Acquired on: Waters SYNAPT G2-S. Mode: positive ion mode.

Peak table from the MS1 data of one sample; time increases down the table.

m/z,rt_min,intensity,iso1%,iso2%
790.602,22.73,5.0e2,-,-
233.163,22.73,4.2e2,-,-
399.361,22.73,3.8e2,-,-
786.600,22.81,1.3e3,-,-
547.354,22.81,8.0e2,-,-
125.026,22.81,7.9e2,-,-
178.123,22.81,7.2e2,-,-
135.120,22.81,7.1e2,-,-
240.987,22.81,6.9e2,-,-
831.636,22.81,6.3e2,-,-
294.928,22.81,6.3e2,-,-
256.264,22.81,5.0e2,-,-
541.259,22.87,1.5e3,41,-
375.213,22.87,1.5e3,-,-
382.254,22.87,9.6e2,-,-
761.384,22.87,7.1e2,-,-
405.222,22.87,7.0e2,-,-
634.444,22.87,5.6e2,-,-
340.393,22.87,5.2e2,-,-
416.036,22.87,4.8e2,-,-
428.375,22.87,4.6e2,-,-
370.387,22.87,4.6e2,-,-
830.628,22.87,3.9e2,-,-
459.479,22.95,1.5e3,-,-
775.621,22.95,7.5e2,-,-
308.219,22.95,7.4e2,-,-
517.347,22.95,7.3e2,-,-
356.066,22.95,7.1e2,-,-
847.706,22.95,6.4e2,-,-
349.189,22.95,5.8e2,-,-
577.516,22.95,5.7e2,-,-
801.646,22.95,5.5e2,-,-
271.150,22.95,5.1e2,-,-
787.584,23.01,8.0e2,-,-
773.572,23.01,7.8e2,-,-
720.523,23.01,6.8e2,-,-
307.203,23.01,5.5e2,-,-
836.595,23.01,5.4e2,-,-
780.150,23.10,2.7e3,-,-
489.316,23.10,1.2e3,-,-
693.459,23.10,9.7e2,-,-
830.665,23.10,9.3e2,-,-
841.650,23.10,8.2e2,-,-
158.013,23.10,7.5e2,-,-
454.605,23.10,6.0e2,-,-
523.598,23.10,5.6e2,-,-
824.766,23.10,5.3e2,-,-
720.510,23.10,5.1e2,-,-
144.927,23.10,4.7e2,-,-
571.273,23.10,4.5e2,-,-
689.483,23.10,4.0e2,-,-
368.428,23.15,1.8e3,-,-
614.185,23.15,9.7e2,-,-
591.385,23.15,7.9e2,-,-
410.286,23.15,7.0e2,-,-
693.447,23.15,6.6e2,-,-
747.558,23.15,6.4e2,-,-
702.421,23.15,6.3e2,-,-
561.377,23.15,6.3e2,-,-
829.677,23.21,1.2e3,-,-
605.406,23.21,6.6e2,-,-
103.956,23.21,5.5e2,-,-
591.394,23.21,5.2e2,-,-
585.286,23.30,1.3e3,-,-
199.181,23.30,7.3e2,-,-
750.519,23.30,6.6e2,-,-
837.590,23.30,6.0e2,-,-
749.515,23.30,5.8e2,-,-
849.448,23.30,5.2e2,-,-
211.181,23.30,4.9e2,-,-
354.283,23.30,3.9e2,-,-
437.308,23.35,9.2e2,-,-
459.305,23.35,9.1e2,-,-
224.128,23.35,8.2e2,-,-
367.154,23.35,8.1e2,-,-
649.425,23.35,7.2e2,-,-
673.332,23.35,7.0e2,-,-
380.294,23.35,5.8e2,-,-
227.201,23.35,4.8e2,-,-
251.047,23.35,4.8e2,-,-
556.440,23.35,4.7e2,-,-
324.201,23.35,4.6e2,-,-
136.062,23.35,4.0e2,-,-
841.672,23.44,1.3e3,-,-
640.590,23.44,7.6e2,-,-
774.587,23.44,6.1e2,-,-
389.397,23.44,5.7e2,-,-
815.606,23.44,5.7e2,-,-
838.232,23.44,5.5e2,-,-
104.107,23.44,5.2e2,-,-
371.327,23.44,4.7e2,-,-
190.144,23.44,4.6e2,-,-
707.134,23.50,1.4e3,-,-
429.243,23.50,1.2e3,-,-
708.127,23.50,1.0e3,-,-
761.580,23.50,6.7e2,-,-
570.597,23.58,7.7e2,-,-
503.333,23.58,7.5e2,-,-
789.600,23.58,6.1e2,-,-
461.194,23.58,5.7e2,-,-
315.178,23.58,4.9e2,-,-
733.538,23.64,9.0e2,-,-
357.065,23.64,9.0e2,-,-
432.278,23.64,5.2e2,-,-
781.498,23.64,4.8e2,-,-
781.139,23.70,2.5e3,-,-
839.628,23.70,1.2e3,-,-
516.539,23.70,7.6e2,-,-
311.207,23.70,7.1e2,-,-
844.668,23.70,6.3e2,-,-
278.952,23.70,5.9e2,-,-
751.565,23.70,5.1e2,-,-
696.639,23.70,5.1e2,-,-
299.161,23.70,4.8e2,-,-
389.252,23.70,4.2e2,-,-
723.503,23.78,1.2e3,-,-
813.635,23.78,1.1e3,-,-
818.682,23.78,8.2e2,-,-
445.295,23.78,6.9e2,-,-
709.126,23.78,6.0e2,-,-
611.348,23.78,5.9e2,-,-
531.364,23.78,5.2e2,-,-
793.542,23.78,5.1e2,-,-
166.135,23.78,4.5e2,-,-
668.621,23.84,1.2e3,-,-
831.666,23.84,1.2e3,-,-
816.641,23.84,1.0e3,-,-
702.404,23.84,9.8e2,-,-
814.619,23.84,8.8e2,-,-
842.680,23.84,7.9e2,-,-
790.624,23.84,6.6e2,-,-
353.222,23.84,5.6e2,-,-
153.091,23.84,4.2e2,-,-
787.602,23.92,1.9e3,-,-
836.251,23.92,1.1e3,-,-
487.509,23.92,1.1e3,-,-
830.637,23.92,8.0e2,-,-
322.134,23.92,7.4e2,-,-
747.544,23.92,6.4e2,-,-
363.310,23.92,5.8e2,-,-
832.694,23.98,1.1e3,-,-
688.186,23.98,9.7e2,-,-
842.656,23.98,8.2e2,-,-
343.074,23.98,7.7e2,-,-
734.532,23.98,7.5e2,-,-
498.238,23.98,6.5e2,-,-
677.461,23.98,6.3e2,-,-
501.148,23.98,5.4e2,-,-
144.928,23.98,4.4e2,-,-
817.653,24.06,1.8e3,-,-
399.252,24.06,1.2e3,-,-
437.207,24.06,8.8e2,-,-
761.599,24.06,7.4e2,-,-
661.461,24.06,6.4e2,-,-
320.295,24.06,5.9e2,-,-
731.539,24.06,5.8e2,-,-
752.242,24.12,1.3e3,-,-
541.251,24.12,6.4e2,-,-
812.601,24.12,6.2e2,-,-
549.484,24.12,5.4e2,-,-
338.688,24.12,5.2e2,-,-
392.907,24.12,4.8e2,-,-
476.307,24.12,4.3e2,-,-
607.389,24.18,8.5e2,-,-
320.218,24.18,5.9e2,-,-
345.139,24.18,5.0e2,-,-
719.513,24.26,6.3e2,-,-
735.537,24.26,6.0e2,-,-
830.652,24.26,5.9e2,-,-
207.186,24.26,5.1e2,-,-
845.707,24.32,1.8e3,-,-
843.695,24.32,1.5e3,-,-
840.646,24.32,6.7e2,-,-
403.361,24.32,5.9e2,-,-
785.604,24.32,5.5e2,-,-
694.632,24.32,4.8e2,-,-
815.635,24.40,1.3e3,-,-
841.646,24.40,1.1e3,-,-
605.403,24.40,8.5e2,-,-
718.522,24.40,7.4e2,-,-
611.358,24.40,6.5e2,-,-
278.108,24.40,6.2e2,-,-
116.891,24.40,5.7e2,-,-
283.175,24.40,5.0e2,-,-
625.309,24.40,4.5e2,-,-
779.159,24.46,1.7e3,-,-
465.340,24.46,1.2e3,-,-
709.451,24.46,9.1e2,-,-
773.601,24.46,7.9e2,-,-
833.680,24.46,7.4e2,-,-
839.611,24.46,6.9e2,-,-
832.634,24.54,6.2e2,-,-
632.111,24.54,5.5e2,-,-
547.359,24.60,7.5e2,-,-
747.531,24.60,4.5e2,-,-
379.137,24.60,4.3e2,-,-
678.469,24.66,3.9e2,-,-
